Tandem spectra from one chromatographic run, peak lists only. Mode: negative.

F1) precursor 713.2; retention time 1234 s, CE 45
>50%: 713.2. 15-50%: 115.5 123.3 125.6 127.7 132.5 138.6 141.7 151.3 215.2 216.7 247.9 321.8 322.1 381.8 474.3 574.2 587.7 617.4 622.0 669.2.

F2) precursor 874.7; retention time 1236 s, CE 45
>50%: 102.8 109.5 128.0 128.4 172.6 263.1 266.6 405.9 751.6.

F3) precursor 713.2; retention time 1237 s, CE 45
>50%: 669.2 713.2. 15-50%: 192.2 215.4 216.2 216.2 248.8 255.4 334.8 339.1 444.9 568.9 624.3 670.2.

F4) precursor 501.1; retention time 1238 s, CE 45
>50%: 501.1. 15-50%: 100.3 101.3 110.0 110.4 127.5 144.8 148.0 170.5 172.1 194.4 269.9 294.7 378.0 385.6.

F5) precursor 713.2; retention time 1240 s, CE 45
>50%: 713.2. 15-50%: 124.0 134.9 136.6 160.5 181.1 183.3 195.1 222.8 228.3 247.3 265.7 326.9 344.8 348.7 369.4 495.7 606.6 669.2.

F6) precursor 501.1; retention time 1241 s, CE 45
>50%: 501.1. 15-50%: 111.9 113.9 149.8 181.1 185.5 229.7 239.2 311.8 317.9 378.2 384.1 420.2.

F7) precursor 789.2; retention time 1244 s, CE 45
>50%: 789.2. 15-50%: 115.2 142.4 216.7 249.3 313.0 548.6 645.0 757.0. <15%: 435.4 474.3.

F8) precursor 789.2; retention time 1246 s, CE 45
>50%: 789.2. 15-50%: 103.3 257.9 639.0. <15%: 104.6 106.5 111.6 141.7 167.0 177.6 180.5 223.6 261.7 346.0 361.7 404.9.

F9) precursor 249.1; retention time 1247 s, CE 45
>50%: 110.4 132.4 161.3 181.2 181.7 199.4.

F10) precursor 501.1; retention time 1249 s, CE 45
>50%: 501.1. 15-50%: 106.6 132.1 150.4 160.8 223.5 236.5 264.4.

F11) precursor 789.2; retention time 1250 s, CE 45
>50%: 789.2. 15-50%: 544.9. <15%: 103.6 113.4 120.2 131.4 141.7 150.6 174.1 199.6 262.7 352.4 371.7 382.7 447.4 534.5 605.7.

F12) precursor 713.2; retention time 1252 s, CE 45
>50%: 669.2 713.2. 15-50%: 119.8 122.5 123.2 149.7 194.7 235.7 347.0 357.0 467.4 495.7 537.3 653.0.

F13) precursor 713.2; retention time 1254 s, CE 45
>50%: 713.2. 15-50%: 101.5 113.5 131.8 133.4 144.7 146.0 169.4 172.6 221.2 223.9 238.9 345.7 378.0 399.7 526.0 597.1.

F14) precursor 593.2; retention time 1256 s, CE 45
>50%: 593.2. 15-50%: 122.4 130.7 156.9 157.0 176.5 195.0 203.3 229.2 252.4 261.4 310.8 397.7 507.1.

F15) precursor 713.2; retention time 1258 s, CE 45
>50%: 713.2. 15-50%: 101.8 103.4 109.3 113.9 131.8 141.4 179.8 181.8 196.5 197.5 203.2 209.0 211.5 264.1 284.1 313.0 351.5 359.8 501.0 637.8 669.2.

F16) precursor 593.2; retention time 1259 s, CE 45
>50%: 314.1 593.2. 15-50%: 107.4 107.5 119.3 130.3 138.7 151.8 242.0 395.9 440.6 462.9.

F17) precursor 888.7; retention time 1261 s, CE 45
>50%: 107.0 111.6 135.4 145.1 172.7 173.0 189.8 218.0 237.8 266.1 308.3 308.3 360.3 401.7 485.1 522.5 648.1 759.3 842.7.

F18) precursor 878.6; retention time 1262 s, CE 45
>50%: 842.7 878.6. 15-50%: 124.4 126.8 137.4 158.5 173.3 196.4 196.7 215.2 216.3 270.1 286.7 379.0 427.7 436.2 507.6 548.0.

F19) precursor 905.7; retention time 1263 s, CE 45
>50%: 905.7. 15-50%: 105.2 106.9 109.3 119.9 124.1 146.1 157.2 168.1 256.2 263.8 269.3 304.0 319.6 356.1 362.9 370.4 498.3 575.8 669.0 749.6.

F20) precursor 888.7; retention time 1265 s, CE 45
>50%: 226.9 842.7. 15-50%: 108.8 126.1 144.1 152.3 153.1 155.7 194.2 195.2 233.0 430.4 721.6 803.1.

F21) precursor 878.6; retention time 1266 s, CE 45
>50%: 842.7 878.6. 15-50%: 101.7 112.3 119.1 119.7 125.9 126.0 134.8 174.6 179.0 193.7 196.2 224.5 252.8 279.7 404.5 438.4 447.1 471.0 545.0 600.3 608.8.

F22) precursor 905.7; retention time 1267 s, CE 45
>50%: 905.7. 15-50%: 103.5 121.9 123.5 125.5 127.9 175.4 177.1 194.8 205.0 207.8 242.4 299.5 332.3 338.7 398.6 501.6 541.5 743.1.

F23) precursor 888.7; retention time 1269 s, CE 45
>50%: 842.7. 15-50%: 111.9 117.9 140.7 155.4 160.4 166.9 182.1 182.5 257.0 295.6 336.9 348.2 482.7 746.8 761.0 792.3.

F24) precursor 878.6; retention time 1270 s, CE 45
>50%: 842.7 878.6. 15-50%: 110.9 120.4 138.8 151.6 199.7 211.2 215.2 294.0 359.7 362.7 438.4 531.9 541.1 547.9 591.5.

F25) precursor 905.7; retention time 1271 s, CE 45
>50%: 905.7. 15-50%: 101.3 106.3 127.7 128.9 134.8 142.0 147.0 173.3 175.2 175.4 194.2 203.5 224.5 233.5 233.5 244.5 254.1 263.4 316.9 503.1 533.5 548.3 618.4 791.0 862.7.

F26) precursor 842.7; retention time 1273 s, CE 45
>50%: 842.7. 15-50%: 102.3 110.0 111.6 117.8 120.8 150.7 156.7 228.0 234.6 321.7 385.0 412.8 438.4 551.9 761.1.

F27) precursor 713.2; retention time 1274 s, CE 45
>50%: 669.2 713.2. 15-50%: 107.9 114.0 114.0 114.0 178.1 195.3 209.6 232.9 338.1 344.7 597.8 615.7 667.9.

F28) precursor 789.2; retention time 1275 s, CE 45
>50%: 789.2. 15-50%: 162.3 179.8 587.9. <15%: 100.9 119.5 139.5 183.8 201.8 230.3 265.2 301.5 343.9 388.3 706.5 709.3 736.6.

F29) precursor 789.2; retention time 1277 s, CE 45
>50%: 789.2. 15-50%: 126.4 174.1 390.9. <15%: 100.6 124.3 133.2 178.5 193.0 251.9 588.8.

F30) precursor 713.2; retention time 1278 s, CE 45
>50%: 713.2. 15-50%: 101.1 103.5 119.3 123.8 141.1 164.3 178.5 245.0 252.4 298.5 303.8 420.4 436.4 517.9 669.2.

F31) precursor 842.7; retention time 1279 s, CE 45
>50%: 842.7. 15-50%: 103.1 119.3 134.3 163.1 165.4 177.8 180.0 186.4 187.0 190.1 201.5 235.9 294.2 297.7 402.8 442.7 490.8 591.2 622.4 790.4.

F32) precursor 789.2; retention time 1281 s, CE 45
>50%: 789.2. 15-50%: 101.9 102.2 112.9 136.9 140.3 146.5 196.9 227.2 266.7 278.0 309.8 322.7 404.6 584.7 630.5 789.4.

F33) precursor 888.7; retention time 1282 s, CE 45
>50%: 107.1 117.4 123.3 135.0 141.9 145.5 157.1 181.2 181.5 191.2 195.8 218.3 222.1 328.8 369.7 403.9 429.3 526.2.

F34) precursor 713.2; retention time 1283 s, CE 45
>50%: 713.2. 15-50%: 110.5 131.7 157.3 258.8 259.1 267.7 310.5 356.1 364.4 391.1 450.8 511.9 516.9 540.5 669.2.

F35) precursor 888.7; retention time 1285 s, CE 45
>50%: 100.4 118.8 149.2 152.1 159.7 171.9 177.3 199.0 224.5 260.5 262.1 413.7 495.1 722.3 775.6.

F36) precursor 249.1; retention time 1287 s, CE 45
>50%: 102.9 114.7 116.2 125.9 207.1 236.7.

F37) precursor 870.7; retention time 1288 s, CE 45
>50%: 824.7. 15-50%: 131.5 139.3 191.3 211.6 230.5 326.2 343.8 353.3 399.4 424.4 522.8 689.0 704.2 817.2 821.4.

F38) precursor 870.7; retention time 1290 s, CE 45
>50%: 101.3 112.8 137.6 138.8 145.1 153.8 161.5 164.0 173.4 198.0 218.7 236.8 249.4 278.6 323.1 369.2 381.9 535.4 824.7.

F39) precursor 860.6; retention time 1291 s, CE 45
>50%: 107.8 147.1 158.5 160.4 169.7 179.4 179.4 208.7 639.4 729.1.

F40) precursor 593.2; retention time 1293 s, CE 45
>50%: 142.8 593.2. 15-50%: 103.4 105.1 130.8 158.5 223.4 237.1 245.9 316.6 363.7 364.1 425.2 536.4.

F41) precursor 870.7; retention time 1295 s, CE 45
>50%: 100.4 111.5 135.5 142.0 191.5 219.7 231.3 241.8 284.0 310.9 314.8 320.8 323.6 331.1 358.9 388.5 397.0 556.6 751.2 824.7.

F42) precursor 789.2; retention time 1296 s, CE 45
>50%: 789.2. 15-50%: 139.1. <15%: 116.4 124.7 131.4 140.2 150.5 168.6 181.0 193.5 198.7 199.9 215.0 236.4 288.2 305.7 342.3 434.6 633.8.

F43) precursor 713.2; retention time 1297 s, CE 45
>50%: 669.2 713.2. 15-50%: 101.5 101.7 102.4 109.9 118.7 123.4 125.1 126.8 146.2 165.9 171.1 195.2 331.4 347.3 403.2 433.8 474.1 596.6 666.6 699.1.

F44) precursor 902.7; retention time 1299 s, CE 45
>50%: 103.0 130.4 133.1 148.6 154.5 159.7 169.6 235.1 388.2 405.3 458.5 534.0 637.6 661.6 810.8.

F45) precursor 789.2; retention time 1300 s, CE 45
>50%: 789.2. 15-50%: 175.1 215.3 332.3 395.4 400.4 634.4. <15%: 211.1 241.5 263.3.

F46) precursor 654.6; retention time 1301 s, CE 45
>50%: 106.5 121.4 126.1 131.8 144.0 155.2 159.2 285.1 297.9 378.4 639.1.

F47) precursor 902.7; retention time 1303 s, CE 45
>50%: 104.9 111.7 116.1 132.5 141.2 156.0 169.6 180.8 218.5 239.1 267.3 320.8 389.4 429.9 456.1 531.1 598.6 861.8 876.8.

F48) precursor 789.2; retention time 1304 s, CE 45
>50%: 789.2. <15%: 109.4 142.5 146.0 177.4 177.4 198.4 280.1 375.6 393.3 394.0 461.7 596.2 683.4 705.5 706.9.

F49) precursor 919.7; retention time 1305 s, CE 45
>50%: 101.9 131.0 155.3 184.6 200.7 213.3 231.6 260.0 264.8 282.6 289.4 312.3 328.4 331.3 351.0 483.5 558.2 577.6 748.3 830.5.

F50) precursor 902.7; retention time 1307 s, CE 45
>50%: 151.1 152.7 160.3 162.7 196.5 256.8 360.2 431.6 444.3 523.2 525.1 646.4 755.4.

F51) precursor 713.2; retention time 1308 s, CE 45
>50%: 669.2 713.2. 15-50%: 100.9 108.8 113.2 131.5 135.4 142.1 156.6 164.7 243.0 247.5 294.5 360.1 383.7 445.1 476.8 542.9 582.4.

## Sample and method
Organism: Hevea confusa
MS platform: Thermo LTQ XL
Sample: method: negative mode, reversed phase C18; material: latex; chromatography: Reversed phase; CERI L-column3 C18 Metal-Free column (100 x 2mm, 2µm); sample source: Latex; species: H. confusa
Project: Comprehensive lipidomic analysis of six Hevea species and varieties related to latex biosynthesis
